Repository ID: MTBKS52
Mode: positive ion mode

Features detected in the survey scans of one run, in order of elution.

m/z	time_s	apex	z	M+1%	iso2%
451.251	347	5.1e0	-	-	-
169.980	348	1.2e1	-	-	-
581.155	348	1.0e1	-	-	-
102.093	349	2.4e1	-	-	-
112.019	349	1.8e1	-	-	-
128.953	350	4.2e1	-	-	-
102.096	351	2.9e1	-	-	-
185.988	351	1.9e1	-	-	-
112.959	351	9.1e0	-	-	-
155.004	352	4.3e1	-	-	-
182.987	352	3.4e1	-	-	-
184.981	353	5.1e0	-	-	-
237.969	353	3.1e1	-	-	-
139.040	354	1.9e1	-	-	-
1548.394	354	6.1e0	-	-	-
237.960	354	2.4e1	-	-	-
121.035	354	1.2e1	-	-	-
358.147	355	2.3e1	-	-	-
130.972	355	4.1e1	-	-	-
111.526	355	7.1e0	-	-	-
1529.889	356	5.1e0	-	-	-
102.019	357	5.1e0	-	-	-
130.968	357	3.8e1	-	-	-
111.987	357	1.9e1	-	-	-
158.006	357	1.2e1	-	-	-
114.979	357	1.0e1	-	-	-
155.002	358	3.9e1	-	-	-
1543.957	358	1.0e1	-	-	-
184.988	358	9.1e0	-	-	-
112.959	358	1.3e1	-	-	-
186.963	359	3.3e1	-	-	-
182.989	359	3.0e1	-	-	-
183.987	359	5.1e0	-	-	-
211.134	360	1.1e1	-	-	-
155.006	362	4.1e1	-	-	-
159.971	362	1.0e1	-	-	-
775.223	363	1.9e1	-	-	-
117.967	363	5.3e0	-	-	-
100.512	364	1.5e1	-	-	-
111.524	364	5.3e0	-	-	-
185.992	365	1.8e1	-	-	-
761.188	365	1.2e1	-	-	-
112.018	366	3.3e1	-	-	-
102.095	367	2.8e1	-	-	-
671.203	367	1.2e1	-	-	-
185.986	367	1.5e1	-	-	-
139.995	367	1.3e1	-	-	-
117.939	367	6.1e0	-	-	-
1048.336	368	7.0e0	-	-	-
145.966	368	6.8e0	-	-	-
102.034	368	5.1e0	-	-	-
100.515	370	1.5e1	-	-	-
142.965	370	1.5e1	-	-	-
112.962	370	8.1e0	-	-	-
111.988	370	1.9e1	-	-	-
149.962	370	1.1e1	-	-	-
169.978	371	1.7e1	-	-	-
112.521	371	6.1e0	-	-	-
151.954	372	7.1e0	-	-	-
557.177	373	2.7e1	-	-	-
182.986	373	2.2e1	-	-	-
121.965	374	5.1e0	-	-	-
186.964	375	3.1e1	-	-	-
130.971	375	4.5e1	-	-	-
140.953	375	4.1e0	-	-	-
690.231	376	1.0e1	-	-	-
112.964	377	1.0e1	-	-	-
179.151	378	2.5e1	-	-	-
100.511	378	1.7e1	-	-	-
115.971	378	1.4e1	-	-	-
111.987	379	2.3e1	-	-	-
185.987	379	1.8e1	-	-	-
139.996	380	1.4e1	-	-	-
143.960	380	1.0e1	-	-	-
283.254	380	7.1e0	-	-	-
457.118	381	1.6e1	-	-	-
158.009	381	1.2e1	-	-	-
186.965	382	3.1e1	-	-	-
114.973	382	1.2e1	-	-	-
102.013	382	8.1e0	-	-	-
201.019	382	2.6e1	-	-	-
102.095	382	2.6e1	-	-	-
802.225	383	2.6e1	-	-	-
547.296	383	2.5e1	-	-	-
600.349	383	6.1e0	-	-	-
574.199	383	6.1e0	-	-	-
177.061	384	1.7e1	-	-	-
874.193	386	2.4e1	-	-	-
778.236	386	1.4e1	-	-	-
182.990	386	3.0e1	-	-	-
117.964	386	4.3e0	-	-	-
114.974	387	1.1e1	-	-	-
171.156	387	5.1e0	-	-	-
111.985	387	1.6e1	-	-	-
139.992	387	1.3e1	-	-	-
107.076	387	4.1e0	-	-	-
236.958	388	5.1e0	-	-	-
159.974	389	1.2e1	-	-	-
112.959	389	7.1e0	-	-	-
143.967	390	1.6e1	-	-	-
115.974	390	1.3e1	-	-	-
110.021	391	2.4e1	-	-	-
171.998	391	1.3e1	-	-	-
159.970	391	1.1e1	-	-	-
155.005	393	3.5e1	1	20	-
130.010	393	6.1e0	-	-	-
110.523	395	6.1e0	-	-	-
156.978	395	9.1e0	-	-	-
112.963	395	9.1e0	-	-	-
549.316	396	2.5e1	-	-	-
102.096	396	2.6e1	-	-	-
187.973	396	6.1e0	-	-	-
138.985	397	5.1e0	-	-	-
114.973	397	1.3e1	-	-	-
186.965	398	4.0e1	-	-	-
110.022	398	2.6e1	-	-	-
121.129	399	5.1e0	-	-	-
165.997	399	4.7e0	-	-	-
186.963	400	3.7e1	-	-	-
111.524	400	1.2e1	-	-	-
241.895	400	1.3e1	-	-	-
112.521	400	6.1e0	-	-	-
156.970	401	1.0e1	-	-	-
182.987	401	3.6e1	-	-	-
100.510	401	1.6e1	-	-	-
201.013	402	3.7e1	-	-	-
110.021	403	2.2e1	-	-	-
115.970	403	1.9e1	-	-	-
557.178	403	1.3e1	-	-	-
258.889	403	7.2e0	-	-	-
129.962	403	5.1e0	-	-	-
158.009	403	1.1e1	-	-	-
159.124	403	9.1e0	-	-	-
803.247	403	8.1e0	-	-	-
114.979	403	7.1e0	-	-	-
100.014	403	4.1e0	-	-	-
143.963	404	1.3e1	-	-	-
147.967	404	7.1e0	-	-	-
185.991	407	2.5e1	-	-	-
140.997	407	8.1e0	-	-	-
130.009	407	6.1e0	-	-	-
100.511	407	1.6e1	-	-	-
112.963	407	1.1e1	-	-	-
140.966	407	8.2e0	-	-	-
153.015	407	4.1e0	-	-	-
149.024	408	4.1e0	-	-	-
169.981	408	1.9e1	-	-	-
117.939	408	5.7e0	-	-	-
155.004	409	4.1e1	-	-	-
171.996	409	9.1e0	-	-	-
126.956	410	5.1e0	-	-	-
158.004	411	1.0e1	-	-	-
113.020	411	7.0e0	-	-	-
112.019	412	3.4e1	-	-	-
169.983	412	1.5e1	-	-	-
112.522	412	6.1e0	-	-	-
129.957	412	6.1e0	-	-	-
115.967	413	1.3e1	-	-	-
142.997	413	6.1e0	-	-	-
143.049	413	5.1e0	-	-	-
102.098	413	2.2e1	-	-	-
145.952	413	1.2e1	-	-	-
143.964	413	1.0e1	-	-	-
102.018	414	5.1e0	-	-	-
142.967	415	1.0e1	-	-	-
102.029	415	5.1e0	-	-	-
100.508	415	1.2e1	-	-	-
117.942	417	6.1e0	-	-	-
599.304	417	3.6e1	-	-	-
112.022	418	2.9e1	-	-	-
557.175	419	2.2e1	-	-	-
201.016	419	3.0e1	-	-	-
258.895	419	1.0e1	-	-	-
102.513	419	5.1e0	-	-	-
111.986	420	2.4e1	-	-	-
111.522	420	1.0e1	-	-	-
100.013	420	7.9e0	-	-	-
839.237	420	5.1e0	-	-	-
185.995	421	1.6e1	-	-	-
100.517	421	1.3e1	-	-	-
156.979	421	9.9e0	-	-	-
141.004	421	8.1e0	-	-	-
117.972	422	5.4e0	-	-	-
140.960	423	6.1e0	-	-	-
114.975	423	9.5e0	-	-	-
171.998	423	9.3e0	-	-	-
616.295	423	7.1e0	-	-	-
130.971	424	4.5e1	-	-	-
158.004	424	1.1e1	-	-	-
115.969	424	1.8e1	-	-	-
158.010	425	1.5e1	-	-	-
169.985	425	1.4e1	-	-	-
112.521	425	5.1e0	-	-	-
111.990	426	1.9e1	-	-	-
115.971	426	1.9e1	-	-	-
186.963	427	2.7e1	-	-	-
172.001	427	1.2e1	-	-	-
257.198	427	2.7e1	-	-	-
177.132	427	1.7e1	-	-	-
112.967	427	1.4e1	-	-	-
133.108	427	8.1e0	-	-	-
149.138	428	3.6e1	-	-	-
424.151	428	6.1e0	-	-	-
149.029	428	5.1e0	-	-	-
352.237	428	2.9e1	-	-	-
112.019	430	4.2e1	-	-	-
497.159	430	1.8e1	-	-	-
155.002	430	3.5e1	-	-	-
111.524	430	1.1e1	-	-	-
117.968	430	8.4e0	-	-	-
112.524	430	7.1e0	-	-	-
186.968	431	2.8e1	-	-	-
385.174	431	1.7e1	-	-	-
365.148	431	2.4e1	-	-	-
676.247	431	1.1e1	-	-	-
315.244	432	9.1e0	-	-	-
100.016	432	8.1e0	-	-	-
219.027	432	6.1e0	-	-	-
172.001	433	1.4e1	-	-	-
147.974	434	5.2e0	-	-	-
165.982	434	5.1e0	-	-	-
117.954	435	1.7e1	-	-	-
157.000	435	1.0e1	-	-	-
497.155	435	1.2e1	-	-	-
153.021	435	5.1e0	-	-	-
110.021	436	2.1e1	-	-	-
147.969	436	6.1e0	-	-	-
110.521	436	5.1e0	-	-	-
124.965	436	4.2e0	-	-	-
201.010	437	2.8e1	-	-	-
169.985	437	1.9e1	-	-	-
112.965	437	1.2e1	-	-	-
111.521	437	1.2e1	-	-	-
182.987	438	3.5e1	-	-	-
115.968	438	1.5e1	-	-	-
139.998	439	1.2e1	-	-	-
153.983	439	5.1e0	-	-	-
103.096	440	5.1e0	-	-	-
111.987	440	2.4e1	-	-	-
139.971	440	8.6e0	-	-	-
112.023	441	2.7e1	-	-	-
159.968	441	1.3e1	-	-	-
201.015	441	3.2e1	-	-	-
165.996	442	5.1e0	-	-	-
110.022	443	2.6e1	-	-	-
102.096	443	2.7e1	-	-	-
111.982	444	3.0e1	-	-	-
117.965	444	1.0e1	-	-	-
140.993	444	8.8e0	-	-	-
110.528	444	5.6e0	-	-	-
213.893	445	4.2e0	-	-	-
143.964	445	1.5e1	-	-	-
111.523	445	1.1e1	-	-	-
112.518	446	5.1e0	-	-	-
100.512	447	2.2e1	-	-	-
186.965	448	3.5e1	-	-	-
185.988	448	1.5e1	-	-	-
184.996	448	9.4e0	-	-	-
323.094	449	2.6e1	-	-	-
143.972	449	1.2e1	-	-	-
147.123	449	2.9e1	-	-	-
166.142	449	6.1e0	-	-	-
285.077	450	1.7e1	-	-	-
283.067	450	1.7e1	-	-	-
182.989	451	3.5e1	-	-	-
137.985	451	8.1e0	-	-	-
112.521	451	5.1e0	-	-	-
156.970	452	6.1e0	-	-	-
716.415	453	2.5e1	-	-	-
111.520	453	1.5e1	-	-	-
115.967	453	1.4e1	-	-	-
507.384	453	6.1e0	-	-	-
165.987	453	5.1e0	-	-	-
102.014	453	5.1e0	-	-	-
130.973	453	3.6e1	-	-	-
387.178	453	2.6e1	-	-	-
259.210	453	1.1e1	-	-	-
123.124	453	6.1e0	-	-	-
148.130	453	5.1e0	-	-	-
112.521	453	5.1e0	-	-	-
149.135	454	3.8e1	-	-	-
169.980	454	1.3e1	-	-	-
324.104	454	1.2e1	-	-	-
111.989	454	1.7e1	-	-	-
165.134	455	3.3e1	-	-	-
612.300	455	2.0e1	-	-	-
110.521	455	7.1e0	-	-	-
126.963	455	6.1e0	-	-	-
128.038	455	5.1e0	-	-	-
258.891	455	6.4e0	-	-	-
323.088	456	3.1e1	-	-	-
158.009	456	1.3e1	-	-	-
139.996	456	1.1e1	-	-	-
112.524	457	6.5e0	-	-	-
186.960	457	2.4e1	-	-	-
714.401	458	1.5e1	-	-	-
130.011	458	5.1e0	-	-	-
133.106	459	2.8e1	-	-	-
102.095	459	2.7e1	-	-	-
297.104	459	1.0e1	-	-	-
102.134	459	7.1e0	-	-	-
137.982	459	5.1e0	-	-	-
485.254	459	2.5e1	1	36	-
601.327	459	2.3e1	-	-	-
270.097	459	1.9e1	-	-	-
177.132	459	9.1e0	-	-	-
143.964	459	9.1e0	-	-	-
107.088	459	8.1e0	-	-	-
153.022	460	6.1e0	-	-	-
268.087	460	2.9e1	-	-	-
135.117	460	1.7e1	-	-	-
389.191	461	7.1e0	-	-	-
115.077	461	5.1e0	-	-	-
536.167	462	9.1e0	-	-	-
180.149	462	3.1e1	-	-	-
100.513	462	2.0e1	-	-	-
239.070	463	1.5e1	-	-	-
112.020	463	3.6e1	-	-	-
105.073	463	1.1e1	-	-	-
100.014	463	7.9e0	-	-	-
142.967	464	1.6e1	-	-	-
277.089	464	6.1e0	-	-	-
141.001	464	5.7e0	-	-	-
155.984	464	5.1e0	-	-	-
126.960	465	6.2e0	-	-	-
185.990	466	2.0e1	-	-	-
111.986	466	1.6e1	-	-	-
169.984	466	1.5e1	-	-	-
113.024	466	7.1e0	-	-	-
114.974	466	6.1e0	-	-	-
159.968	467	1.2e1	-	-	-
111.524	468	1.1e1	-	-	-
115.965	468	1.0e1	-	-	-
201.016	469	3.0e1	-	-	-
172.000	469	7.1e0	-	-	-
282.931	469	5.1e0	-	-	-
160.971	470	4.1e0	-	-	-
143.963	470	1.5e1	-	-	-
183.998	471	7.1e0	-	-	-
112.959	471	1.1e1	-	-	-
153.011	471	8.1e0	-	-	-
679.285	472	1.3e1	-	-	-
182.992	473	4.2e1	-	-	-
102.096	473	2.8e1	-	-	-
184.994	473	1.7e1	-	-	-
607.311	473	1.6e1	-	-	-
107.075	473	7.1e0	-	-	-
683.283	473	5.1e0	-	-	-
548.331	473	5.1e0	-	-	-
169.978	474	1.5e1	-	-	-
172.001	474	1.2e1	-	-	-
303.895	474	8.1e0	-	-	-
142.966	475	1.3e1	-	-	-
299.252	475	1.2e1	-	-	-
138.976	475	6.1e0	-	-	-
182.988	476	4.1e1	-	-	-
115.969	477	2.1e1	-	-	-
299.245	477	8.1e0	-	-	-
141.000	478	8.1e0	-	-	-
101.076	478	6.8e0	-	-	-
139.988	478	2.8e1	-	-	-
110.022	478	2.6e1	-	-	-
114.973	478	7.1e0	-	-	-
186.962	479	4.3e1	-	-	-
680.278	479	1.2e1	-	-	-
100.014	479	8.1e0	-	-	-
283.252	480	1.5e1	-	-	-
567.326	480	3.8e1	-	-	-
185.996	480	1.9e1	-	-	-
550.316	481	3.1e1	-	-	-
117.939	481	6.1e0	-	-	-
117.961	482	7.1e0	-	-	-
301.258	482	2.6e1	-	-	-
100.510	482	1.6e1	-	-	-
283.240	482	1.0e1	-	-	-
113.023	482	8.1e0	-	-	-
679.274	482	8.1e0	-	-	-
107.072	482	6.1e0	-	-	-
111.986	483	2.2e1	-	-	-
185.986	483	1.6e1	-	-	-
531.300	483	1.3e1	-	-	-
155.003	483	4.2e1	-	-	-
201.017	483	3.2e1	-	-	-
110.526	483	6.1e0	-	-	-
102.093	484	1.5e1	-	-	-
158.007	484	1.3e1	-	-	-
169.985	484	1.1e1	-	-	-
115.969	485	2.2e1	-	-	-
111.525	485	1.0e1	-	-	-
112.021	485	4.0e1	-	-	-
186.964	485	3.3e1	-	-	-
111.982	485	1.7e1	-	-	-
275.899	485	7.9e0	-	-	-
169.982	486	1.5e1	-	-	-
145.961	486	9.1e0	-	-	-
140.975	486	5.1e0	-	-	-
102.037	486	4.3e0	-	-	-
172.006	487	1.3e1	-	-	-
102.516	487	5.1e0	-	-	-
112.521	487	9.1e0	-	-	-
